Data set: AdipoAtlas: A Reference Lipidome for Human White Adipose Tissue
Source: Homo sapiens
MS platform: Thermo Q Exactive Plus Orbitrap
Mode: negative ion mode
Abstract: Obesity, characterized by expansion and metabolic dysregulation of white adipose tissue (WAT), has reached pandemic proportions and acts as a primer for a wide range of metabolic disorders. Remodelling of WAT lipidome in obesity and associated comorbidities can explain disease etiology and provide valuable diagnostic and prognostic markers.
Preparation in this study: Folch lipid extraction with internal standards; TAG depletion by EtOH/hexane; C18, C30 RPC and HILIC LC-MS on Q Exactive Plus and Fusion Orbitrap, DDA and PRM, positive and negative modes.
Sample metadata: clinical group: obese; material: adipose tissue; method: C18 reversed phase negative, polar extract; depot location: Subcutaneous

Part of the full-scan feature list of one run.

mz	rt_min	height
128.878	2.76	1.2e5
187.861	2.77	6.1e4
311.186	2.80	9.5e4
503.201	2.80	3.6e4
317.965	2.81	3.5e4
286.051	2.82	1.4e5
160.976	2.82	6.3e4
291.103	2.82	4.6e4
365.140	2.82	4.0e4
162.839	2.83	1.8e5
126.881	2.83	1.7e5
327.994	2.83	7.0e4
329.991	2.84	4.3e4
157.123	2.86	8.2e4
160.842	2.89	1.9e5
170.871	2.89	1.9e5
350.125	2.89	1.5e5
172.868	2.89	1.4e5
265.141	2.89	3.8e4
206.973	2.90	1.1e6
229.920	2.90	4.9e4
266.147	2.90	3.5e4
333.135	2.91	5.7e5
297.153	2.91	4.1e5
401.123	2.91	1.3e5
456.861	2.91	1.1e5
323.106	2.91	8.5e4
469.110	2.91	6.1e4
463.093	2.91	5.4e4
411.078	2.91	5.2e4
479.066	2.91	4.7e4
547.053	2.91	3.6e4
249.978	2.93	2.3e5
395.106	2.93	6.0e4
164.836	2.94	6.6e4
437.254	2.95	2.3e5
189.858	2.95	4.1e4
112.986	3.01	1.1e6
288.937	3.02	6.6e4
394.891	3.05	2.8e5
288.937	3.06	7.1e4
592.837	3.06	4.5e4
112.986	3.07	1.2e6
293.140	3.07	7.3e4
524.849	3.07	6.8e4
171.139	3.08	1.1e5
239.165	3.10	4.3e4
277.181	3.15	1.5e5
309.207	3.15	5.8e4
660.168	3.15	3.6e4
239.067	3.21	1.2e5
190.928	3.21	9.4e5
462.879	3.23	8.2e4
322.166	3.23	5.9e4
384.862	3.25	7.0e4
295.174	3.30	6.4e4
288.937	3.34	8.1e4
293.212	3.34	5.7e4
328.904	3.37	6.6e4
501.100	3.37	4.1e4
266.140	3.44	3.7e4
277.144	3.47	4.5e4
295.228	3.50	1.7e5
450.926	3.51	1.2e5
260.916	3.53	4.1e4
233.155	3.53	1.0e6
312.172	3.54	1.8e5
247.170	3.56	4.1e4
303.154	3.57	1.1e5
394.296	3.57	6.1e4
300.067	3.60	5.7e4
379.156	3.60	1.5e5
447.144	3.60	5.0e4
243.196	3.62	3.7e4
393.249	3.63	8.3e4
315.196	3.63	3.5e4
479.265	3.66	4.7e4
377.162	3.69	1.7e5
415.318	3.69	7.5e4
279.163	3.69	6.4e4
394.152	3.69	4.2e4
445.149	3.69	4.2e4
315.254	3.70	1.8e5
291.160	3.70	4.0e4
326.205	3.73	4.3e4
299.919	3.76	4.7e4
206.973	3.77	9.1e5
325.202	3.77	1.8e5
167.837	3.79	6.9e4
288.937	3.85	7.8e4
206.973	3.99	8.8e5
221.025	4.00	7.6e4
288.936	4.03	8.5e4
296.231	4.07	5.7e4
421.188	4.09	8.3e4
221.155	4.09	5.3e4
243.196	4.09	4.0e4
353.200	4.10	7.3e5
295.228	4.10	3.3e5
132.868	4.11	1.2e6
